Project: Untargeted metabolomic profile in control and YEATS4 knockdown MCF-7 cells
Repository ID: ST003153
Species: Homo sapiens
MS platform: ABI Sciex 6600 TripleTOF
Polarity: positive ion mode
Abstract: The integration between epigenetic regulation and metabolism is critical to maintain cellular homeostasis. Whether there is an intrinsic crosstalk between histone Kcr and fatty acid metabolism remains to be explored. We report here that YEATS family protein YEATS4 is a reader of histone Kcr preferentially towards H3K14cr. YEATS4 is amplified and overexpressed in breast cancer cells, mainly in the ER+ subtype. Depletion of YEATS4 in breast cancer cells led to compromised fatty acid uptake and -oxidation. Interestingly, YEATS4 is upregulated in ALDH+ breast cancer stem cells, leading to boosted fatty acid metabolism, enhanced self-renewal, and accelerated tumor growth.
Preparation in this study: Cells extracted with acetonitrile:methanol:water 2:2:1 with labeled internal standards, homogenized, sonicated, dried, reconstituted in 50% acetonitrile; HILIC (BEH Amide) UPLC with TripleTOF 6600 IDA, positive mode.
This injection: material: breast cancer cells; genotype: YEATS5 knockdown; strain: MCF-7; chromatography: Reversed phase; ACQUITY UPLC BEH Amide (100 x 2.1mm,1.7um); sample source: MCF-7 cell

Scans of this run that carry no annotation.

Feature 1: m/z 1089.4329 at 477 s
1075.5918 999
1089.4449 468
528.2172 399
927.3831 233
1084.1957 233
562.2230 186
1075.7347 186
366.1532 140
1054.4397 140
1075.2185 140
1075.4397 140
765.3357 93
894.1288 93
1031.5829 93

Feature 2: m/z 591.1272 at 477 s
184.0816 999
530.9921 999
244.0482 666
250.0987 666
342.0305 666
487.2823 666
53.0253 333
70.0644 333
85.0861 333
178.9900 333
256.0523 333
340.0814 333
375.2310 333
403.8119 333

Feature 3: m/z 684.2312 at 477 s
429.0988 999
281.0593 500
341.0488 500
344.3633 500
355.0939 500
591.1333 500
56.0493 250
72.0821 250
127.9432 250
130.9170 250
184.0892 250
185.0840 250
207.0424 250
221.0947 250

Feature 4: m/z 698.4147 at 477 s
698.4153 999
504.3049 695
310.1919 170
221.0947 85
503.0811 85
601.3492 85
84.0471 42
101.0748 42
129.1046 42
166.0849 42
167.1225 42
195.1184 42
213.1370 42
258.8417 42

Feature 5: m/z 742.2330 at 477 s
742.2395 999
613.1830 882
484.1354 297
355.0860 143
538.1667 143
724.2208 143
595.1653 107
44.0506 71
72.0845 71
86.0964 71
102.0563 71
177.0399 71
184.0739 71
231.0488 71

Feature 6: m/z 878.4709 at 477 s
373.2083 999
613.1760 999
742.2318 999
217.1463 749
718.4269 749
724.2321 749
746.4495 749
70.0703 500
229.9372 500
314.1947 500
717.9411 500
722.4178 500
739.4547 500
804.8443 500

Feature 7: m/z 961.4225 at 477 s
961.4144 999
958.5535 524
722.3876 350
733.4061 350
747.4481 350
766.6581 350
878.8769 350
933.5648 350
934.3035 350
958.3186 350
958.8146 350
959.0801 350
184.0701 175
186.0623 175

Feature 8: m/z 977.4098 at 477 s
977.4117 999
184.0778 136
450.2259 136
528.2301 136
414.1799 91
815.3603 91
959.4153 91
961.7281 91
204.1045 45
241.8861 45
247.1117 45
275.2373 45
296.9190 45
336.7180 45

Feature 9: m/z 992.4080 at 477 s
992.3986 999
184.0797 258
429.1920 172
465.2018 172
528.2139 172
977.4161 172
137.8237 86
243.0657 86
286.7400 86
327.1447 86
340.3484 86
348.7429 86
354.1174 86
370.1413 86

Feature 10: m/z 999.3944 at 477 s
999.3882 999
262.3217 195
284.2941 195
896.4837 195
992.4384 195
993.0406 195
993.8158 195
200.9944 98
232.9475 98
242.2316 98
252.8578 98
274.7852 98
299.9221 98
324.2255 98

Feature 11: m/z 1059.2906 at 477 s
1059.3009 999
785.4462 54
1056.2842 54
184.0816 36
204.0965 36
434.4751 36
755.7472 36
785.1074 36
893.9608 36
999.2105 36
999.3926 36
1013.9288 36
1055.9462 36
1056.4441 36

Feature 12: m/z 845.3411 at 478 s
180.0954 999
70.0645 136
711.4003 136
845.3515 136
131.0699 68
204.0905 68
211.1372 68
280.1531 68
316.1484 68
422.0280 68
430.0515 68
438.2152 68
496.4803 68
649.0181 68

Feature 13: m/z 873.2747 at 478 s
873.2824 999
798.2357 290
744.2282 186
180.0954 144
855.2360 144
409.0365 57
613.1936 57
723.2191 57
726.1852 57
855.4908 57
51.9704 29
174.0681 29
184.0797 29
236.7316 29

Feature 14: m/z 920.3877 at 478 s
920.3949 999
873.2907 192
528.2206 135
393.1740 108
204.0986 81
366.1694 81
755.7474 81
758.3498 81
798.2318 81
872.9875 81
873.4651 81
86.0977 54
138.0598 54
321.3774 54

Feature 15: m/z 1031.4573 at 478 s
1031.4658 999
920.3821 206
428.0458 165
271.7581 82
380.2926 82
568.0765 82
755.9406 82
761.5964 82
917.6426 82
920.2627 82
920.4929 82
969.0250 82
1000.9442 82
1015.3572 82

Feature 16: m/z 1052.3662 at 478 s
180.0954 999
1052.3693 720
873.2782 518
1031.4749 74
184.0797 37
608.3867 37
659.9840 37
884.8118 37
967.3283 37

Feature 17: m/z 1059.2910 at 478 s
1059.2966 999
1052.3693 62
184.0835 47
1056.4398 47
87.1021 31
180.0973 31
364.1928 31
675.6951 31
873.3073 31
875.1523 31
961.0182 31
1022.7147 31
1031.3892 31
1049.3851 31

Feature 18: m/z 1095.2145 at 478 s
1059.4340 999
1059.5712 747
1095.2281 658
1059.7313 390
1059.2921 180
1059.8594 144
1060.0287 108
184.0835 72
613.2040 72
756.9997 72
1028.3177 72
1073.2383 72
1092.5741 72
203.0979 36

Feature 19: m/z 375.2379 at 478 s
375.2366 999
100.0784 764
169.1051 314
117.1078 264
228.1783 152
187.1143 114
58.0673 76
60.0818 76
82.0658 76
84.0845 76
102.0578 76
110.0660 76
127.0942 76
152.0746 76

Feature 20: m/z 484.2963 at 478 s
484.2995 999
355.0755 299
177.0325 239
231.0489 180
375.2475 180
130.0518 120
169.1033 120
199.0783 120
351.2539 120
369.2551 120
409.1075 120
466.1269 120
60.0850 60
84.0806 60

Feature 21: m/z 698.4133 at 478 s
698.4193 999
504.3050 691
484.2995 104
70.0645 70
184.0778 70
265.1542 70
310.1970 70
407.2506 70
502.7881 70
113.9778 35
199.0783 35
257.8524 35
276.9865 35
350.9221 35

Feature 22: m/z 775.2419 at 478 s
775.2471 999
504.2956 518
698.4342 518
757.2356 518
274.0984 345
484.1480 345
550.1556 345
628.1895 345
717.8735 345
721.2098 345
70.0633 173
86.0951 173
112.0476 173
120.0661 173

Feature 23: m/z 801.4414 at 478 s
70.0680 999
545.7671 999
575.6854 999
775.0514 999
775.2236 999
136.0755 500
146.0760 500
184.0797 500
201.1479 500
231.1066 500
292.1556 500
346.1391 500
379.2628 500
459.1924 500

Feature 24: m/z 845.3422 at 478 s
180.0954 999
775.2314 66
663.2844 44
684.3955 44

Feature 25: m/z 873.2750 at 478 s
798.2397 999
744.2167 799
180.1030 600
855.2236 600
185.0993 400
669.1754 400
726.1890 400
780.2363 400
804.4419 400
845.4741 400
231.0660 200
296.1036 200
390.1424 200
417.1829 200

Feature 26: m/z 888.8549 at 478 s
387.1723 999
873.2699 825
316.1334 663
873.5690 663
883.1654 498
245.0835 332
486.2282 332
702.3245 332
791.0177 332
827.2054 332
839.7994 332
866.9273 332
873.7808 332
882.8146 332

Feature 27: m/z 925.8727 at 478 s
889.1563 999
888.8253 978
889.4916 154
925.8860 133
120.0861 39
184.0816 39
575.9248 39
828.4630 39
854.4840 39
883.1529 39
888.9719 39

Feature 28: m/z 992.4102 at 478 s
992.4122 999
925.6808 322
528.2173 141
925.8903 60
926.2795 60
184.0778 40
265.0101 40
465.2110 40
532.2755 40
830.3329 40
925.4884 40
926.0571 40
986.1927 40
989.3288 40

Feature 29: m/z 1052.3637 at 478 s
180.0973 999
873.2782 365
992.3945 244
925.6680 86
925.8604 86
926.0956 86
43.9508 43
68.9770 43
96.1337 43
111.0279 43
184.0759 43
253.3117 43
274.1194 43
333.7538 43

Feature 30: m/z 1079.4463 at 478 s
1079.4535 999
1052.3693 440
873.2990 330
516.2159 220
528.2206 220
552.2442 220
833.0443 220
917.3915 220
1048.7980 220
1049.8176 220
146.0981 110
180.0973 110
369.1579 110
398.6716 110

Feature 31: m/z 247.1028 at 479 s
136.0657 999
148.0701 116
56.0493 72
230.0779 72
84.0522 43
190.0827 43

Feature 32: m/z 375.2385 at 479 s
375.2393 999
100.0798 589
169.1033 217
228.1761 200
117.1032 178
246.1892 81
60.0818 67
127.0910 64
187.1143 60
58.0673 44
316.1658 43
152.0780 37
84.0806 35
82.0657 25

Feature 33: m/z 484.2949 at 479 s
484.2932 999
375.2393 784
117.1063 147
177.0362 147
355.0966 147
231.0531 118
100.0812 88
130.0549 88
209.0127 88
211.0290 88
228.1761 88
235.0329 88
351.2591 88
169.1051 59

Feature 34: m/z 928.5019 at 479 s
484.3087 999
231.0489 400
928.4920 400
116.1107 200
155.1593 200
177.0399 200
184.0873 200
204.0945 200
225.9145 200
229.7732 200
230.9421 200
310.1325 200
317.7897 200
351.2407 200

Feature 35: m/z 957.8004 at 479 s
413.3624 999
587.6329 999
787.6022 999
861.3211 999
925.1377 999
946.1197 999
212.1083 500
254.0078 500
272.1242 500
344.7599 500
492.5206 500
501.2797 500
550.8414 500
555.2437 500

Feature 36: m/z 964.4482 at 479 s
957.9316 999
929.0703 666
958.5059 666
958.8105 666
184.0816 333
221.8540 333
228.1124 333
456.8824 333
572.4326 333
602.0733 333
632.1335 333
635.1830 333
657.3509 333
658.7389 333

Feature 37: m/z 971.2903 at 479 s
785.4384 999
708.7301 938
755.4228 930
966.9916 669
755.7473 658
785.1115 519
709.0631 346
675.7097 281
756.0873 240
761.7631 227
676.3674 196
731.7553 180
732.0823 180
756.4274 180

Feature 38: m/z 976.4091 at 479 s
971.5420 999
971.6647 380
971.4193 151
755.4228 90
755.7473 90
785.4305 90
971.7917 90
675.6950 60
708.7563 60
709.0818 60
731.7363 60
756.4004 60
761.4218 60
785.1115 60

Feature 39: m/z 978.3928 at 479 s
978.3920 999
528.2076 214
451.1897 173
816.3560 79
168.0705 59
976.2919 59
184.0721 39
204.0885 39
356.1223 39
366.1506 39
415.1674 39
757.9743 39
971.4150 39
971.5420 39

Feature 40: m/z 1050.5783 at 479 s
978.4139 999
971.6822 520
1050.5645 520
976.2919 347
976.4236 347
179.0352 173
184.0740 173
199.9597 173
204.0925 173
239.8294 173
330.9841 173
334.1518 173
366.1613 173
454.2906 173

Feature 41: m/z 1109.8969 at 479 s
1109.8995 999
976.5554 24
1050.5645 24
240.1190 16
367.1462 16
396.1697 16
516.1967 16
518.9431 16
552.1483 16
613.1761 16
914.1336 16
976.6783 16
985.1910 16
1050.8241 16

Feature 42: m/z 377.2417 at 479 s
100.0770 999
101.0833 272
84.0793 204
117.1063 204
169.1033 204
170.1063 204
229.1814 204
58.0662 136
102.0819 136
118.1137 136
127.0941 136
171.1140 136
185.1280 136
218.9352 136

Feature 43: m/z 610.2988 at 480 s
355.0887 999
377.2401 475
184.0873 314
281.0547 314
601.2908 314
221.0927 236
231.0489 236
113.9538 157
148.0633 157
205.1298 157
248.8912 157
267.0133 157
295.1153 157
401.0125 157

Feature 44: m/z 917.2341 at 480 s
917.2211 999
855.2399 811
899.2380 373
611.1733 299
726.1927 224
86.0990 149
228.1485 149
492.1558 149
550.1324 149
613.1831 149
788.2097 149
815.4327 149
873.2407 149
183.9405 75

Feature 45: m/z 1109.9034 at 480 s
1109.8995 999
1106.7694 21
1011.9296 15
1106.6199 15
1106.9331 15

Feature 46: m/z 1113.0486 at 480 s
1113.0433 999
1110.3303 898
1110.1898 889
1110.0541 664
1110.4801 391
1109.9182 123
1110.6348 72
184.0797 43
1110.8970 43
65.0781 29
613.1831 29
844.4078 29
934.9095 29
1095.4467 29

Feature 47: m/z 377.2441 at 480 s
377.2453 999
100.0853 261
101.0832 261
102.0818 261
117.1077 261
129.1078 261
169.1068 261
228.1781 261
229.1854 261
230.1907 261
60.0817 130
110.0585 130
170.1171 130
171.1010 130

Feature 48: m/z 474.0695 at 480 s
182.0848 999
394.1049 999
376.2415 799
376.0888 599
377.2589 400
48.0328 200
84.0316 200
86.0351 200
169.0940 200
184.0815 200
209.0592 200
247.1292 200
368.6744 200
430.3542 200

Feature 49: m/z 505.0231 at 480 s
428.0192 999
247.1116 799
84.0844 599
184.0796 599
443.2541 599
70.0656 400
86.1029 400
105.1128 400
136.0623 400
147.1173 400
182.0848 400
218.1496 400
355.1890 400
368.9901 400

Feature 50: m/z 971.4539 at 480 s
785.4417 999
785.1109 713
755.7583 710
709.0663 638
708.7370 473
755.4183 467
785.7687 460
756.0906 363
709.4031 319
738.0867 317
676.0306 302
675.7018 278
804.1143 243
851.8068 236

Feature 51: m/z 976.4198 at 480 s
971.6682 999
976.4140 989
971.4185 841
971.9267 748
755.4183 263
971.7909 263
974.3073 263
974.4169 263
974.6714 263
709.3956 210
755.7583 210
785.4299 210
785.7805 210
971.5543 210

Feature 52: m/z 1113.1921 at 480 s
1113.1831 999
976.2823 110
976.4096 97
976.6775 50
976.7917 50
974.5573 37
976.1637 37
976.5546 37
976.9235 37
177.9235 25
184.0834 25
185.0820 25
204.1024 25
331.1372 25

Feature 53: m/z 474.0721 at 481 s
394.1021 999
182.0848 799
376.0916 599
347.9584 400
70.0667 200
97.0562 200
157.0415 200
309.0789 200
370.9094 200
376.2333 200
389.0380 200
453.1946 200
298.6941 171
299.7565 171

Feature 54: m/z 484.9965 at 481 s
97.0285 999
84.0857 400
98.9833 400
129.1078 400
351.2509 400
352.2657 400
410.0998 400
110.0821 200
136.0607 200
153.0778 200
177.0361 200
177.9666 200
182.0829 200
184.0872 200

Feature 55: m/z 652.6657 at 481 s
136.0656 999
308.1037 765
179.0519 446
410.0428 335
428.0599 335
72.0832 223
184.0815 223
348.0842 223
348.9474 223
524.0648 223
76.0231 112
82.9772 112
97.0313 112
101.8760 112

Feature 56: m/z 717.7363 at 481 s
717.7373 999
129.1030 113
70.0644 75
179.0500 75
650.1458 75
653.1378 75
711.7296 75
712.0708 75
60.0240 38
86.0963 38
184.0529 38
226.1235 38
241.8270 38
243.1181 38

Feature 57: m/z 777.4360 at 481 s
718.0612 999
72.0832 671
717.7335 610
387.1692 412
44.0496 330
133.0627 330
316.1256 330
675.7091 330
718.4152 330
742.4113 330
84.0470 247
101.0747 247
227.0776 247
732.0893 247

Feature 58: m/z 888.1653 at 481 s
308.0988 999
712.1345 924
70.0691 370
84.0457 370
316.1181 370
773.4161 370
829.4899 370
886.2537 370
205.0874 185
219.1014 185
227.0691 185
233.0740 185
241.2787 185
352.9941 185

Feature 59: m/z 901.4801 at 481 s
901.4891 999
861.9763 31
895.1414 31
184.0834 15
191.1205 15
207.1596 15
235.1964 15
239.9141 15
263.0186 15
308.1037 15
421.8457 15
434.1468 15
443.2186 15
482.7477 15

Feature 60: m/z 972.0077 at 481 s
785.7766 999
756.4230 823
756.0906 724
785.4417 714
709.3994 636
709.0588 583
755.7467 540
708.7333 460
785.1030 457
755.4145 434
738.0676 430
786.1154 427
676.0489 368
732.0779 351

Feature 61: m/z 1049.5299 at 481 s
971.9223 999
971.7997 906
755.7505 551
972.0494 349
756.4307 209
972.1677 209
184.0815 139
605.5020 139
620.7120 139
676.0525 139
677.9101 139
709.0813 139
709.7476 139
756.0906 139

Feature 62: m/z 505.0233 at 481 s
247.1007 999
184.0778 331
136.0657 265
428.0108 265
86.0964 133
129.1031 133
190.0788 133
304.2186 133
407.0350 133
487.0962 133
130.0549 66
140.0252 66
152.0364 66
154.1177 66

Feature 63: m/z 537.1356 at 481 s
136.0657 999
508.0327 561
437.1772 388
428.0544 334
282.0640 176
281.0570 170
293.1100 135
410.0432 131
159.0611 123
419.1198 110
504.1250 110
130.0533 88
147.0697 88
177.0362 88

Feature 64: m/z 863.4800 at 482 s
755.7589 999
709.0706 835
675.7023 796
676.0457 718
72.0833 661
676.3746 642
708.7300 572
755.4228 546
785.1036 528
652.0325 471
756.0873 403
652.3627 390
738.0759 310
709.3925 294

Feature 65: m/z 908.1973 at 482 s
905.3506 999
905.6890 999
86.0951 749
200.1048 749

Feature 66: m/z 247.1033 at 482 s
136.0657 999
148.0650 78
84.0458 45
119.0411 34

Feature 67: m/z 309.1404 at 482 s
76.0231 999
84.0458 643
77.0251 526
136.0706 526
58.9974 421
97.0286 421
116.0214 421
130.0565 421
208.0649 421
85.0499 315
117.0226 315
142.0530 315
162.0241 315
163.0328 315

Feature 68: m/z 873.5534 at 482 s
873.5522 999
71.0738 77
86.1003 77
184.0816 77
635.1688 77
709.9091 77
762.3334 77
798.2276 77
802.4539 77
855.2563 77
202.0558 39
203.2581 39
204.0945 39
208.9253 39

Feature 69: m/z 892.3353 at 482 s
892.3354 999
873.5605 86
86.1016 43
175.9645 43
397.2390 43
613.1448 43
640.4359 43
698.4266 43
794.2104 43
862.1255 43
874.0673 43
173.0997 21
184.0759 21
269.1810 21

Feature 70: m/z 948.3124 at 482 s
301.1672 999
943.9983 863
915.2302 826
944.2444 709
943.7479 667
944.4993 500
915.4938 468
387.1667 436
133.0644 371
945.3287 311
316.1258 299
945.5750 235

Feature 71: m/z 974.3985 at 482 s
948.2606 999
180.0935 768
948.5073 700
948.7584 303
947.9966 126

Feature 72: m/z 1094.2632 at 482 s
1094.2654 999
974.2992 489
974.4045 363
974.5536 345
180.0973 72
974.1764 54
974.7950 54
844.1382 36
874.1878 36
972.2867 36
974.6721 36
974.9178 36
995.2164 36
1017.1221 36

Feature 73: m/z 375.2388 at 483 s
375.2411 999
100.0796 525
169.1047 327
117.1060 297
228.1799 177
316.1651 109
246.1908 102
127.0891 88
84.0856 66
187.1120 56
58.0672 52
60.0816 42
82.0706 31
102.0575 31

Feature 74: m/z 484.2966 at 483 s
484.2953 999
351.2531 54
84.0804 20
369.2677 12
58.0661 7
231.0526 6

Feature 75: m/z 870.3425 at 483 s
484.2953 999
222.1027 308
204.0961 196
384.1768 175
852.3348 109
546.2386 87
708.2871 80
351.2636 64
366.1686 64
528.2225 64
690.2817 64
163.0576 48
168.0665 48
325.1288 48

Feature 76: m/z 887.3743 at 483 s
222.1027 999
708.2983 632
870.3590 522
546.2189 498
204.0901 357
852.3307 355
384.1658 297
690.2743 202
528.2193 185
325.1212 170
70.0666 136
72.0808 68
86.0988 68
89.9407 68

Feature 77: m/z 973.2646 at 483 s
948.7476 999
948.9987 733
973.2534 494
948.4966 448
755.4173 213
755.7534 213
949.2499 213
971.2858 160
971.4260 160
184.0869 106
204.0921 106
257.1346 106
366.1578 106
493.2309 106

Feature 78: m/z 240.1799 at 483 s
84.0804 999
89.0606 999
98.9789 999
123.0843 999
127.0511 999
171.7964 999
179.9743 999
43.0645 856
74.0617 856
83.0526 856
86.0219 856
90.8681 856
149.1165 856
150.0584 856

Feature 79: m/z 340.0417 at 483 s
262.9544 999
86.0988 411
322.0270 107
280.9739 84
236.9386 69
218.9284 42

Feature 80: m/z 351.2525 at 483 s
262.9521 999
351.2531 999
86.1014 599
322.0270 400
81.9421 200
84.0856 200
123.0625 200
184.0698 200
208.1232 200
215.2571 200
232.0535 200
236.9040 200
239.1807 200
257.7683 200

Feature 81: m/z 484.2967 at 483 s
484.2953 999
351.2504 43
84.0817 20
369.2623 10

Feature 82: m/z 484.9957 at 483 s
352.2520 999
84.0830 446
351.2531 375
97.0326 364
85.0873 183
112.0532 183
128.1115 183
369.2731 183
370.2622 183
58.0661 122
240.1816 122

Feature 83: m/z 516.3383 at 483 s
485.3040 999
516.3360 497
320.0100 96
352.2784 96
467.7961 96
184.0717 48
202.1752 48
346.0050 48
412.2422 48
413.2386 48
417.0212 48
437.9465 48
460.8703 48
481.2013 48

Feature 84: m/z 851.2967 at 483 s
851.3011 999
86.1001 179
516.3232 179
84.0456 119
753.1593 119
54.9999 60
120.0873 60
184.0812 60
252.1449 60
294.3474 60
365.7572 60
367.1616 60
378.6546 60
387.1824 60

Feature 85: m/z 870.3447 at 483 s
222.1027 999
870.3507 961
384.1603 926
204.0921 801
546.2255 640
708.2684 480
851.3135 480
184.0774 320
325.1238 320
366.1632 320
528.1967 320
690.2559 320
826.1973 320
852.3224 320

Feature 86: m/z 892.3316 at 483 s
892.3293 999
72.0808 33
184.0755 33
87.0534 16
138.0612 16
204.0840 16
233.8896 16
377.3403 16
384.1575 16
545.9923 16
546.2518 16
591.5046 16
646.6879 16
689.8129 16

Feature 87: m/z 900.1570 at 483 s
900.1591 999
892.3419 168
727.0813 42
738.4026 42
864.2005 42
892.4763 42
894.4885 42
87.0521 21
113.0701 21
261.9390 21
314.8097 21
365.1071 21
415.3469 21
515.2955 21

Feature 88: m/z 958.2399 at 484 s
958.2296 999
900.1718 292
900.5049 234
899.8176 117
130.0707 59
184.0717 59
212.7735 59
273.7605 59
288.8518 59
307.8961 59
472.7485 59
561.0461 59
584.8141 59
611.3248 59

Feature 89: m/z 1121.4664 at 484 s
1121.4823 999
958.2296 255
926.0464 170
957.9730 170
958.4820 170
958.7430 170
958.9737 170
110.0200 85
134.1476 85
184.0812 85
418.2533 85
505.2290 85
524.2958 85
527.0798 85

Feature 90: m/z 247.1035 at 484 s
136.0672 999
148.0648 96
84.0483 50

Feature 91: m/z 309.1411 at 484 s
208.0687 999
76.0243 995
136.0672 821
130.0516 748
84.0483 684
77.0250 674
162.0257 444
97.0313 355
225.0996 355
58.9973 266
85.0498 266
117.0210 266
144.0127 266
163.0327 266
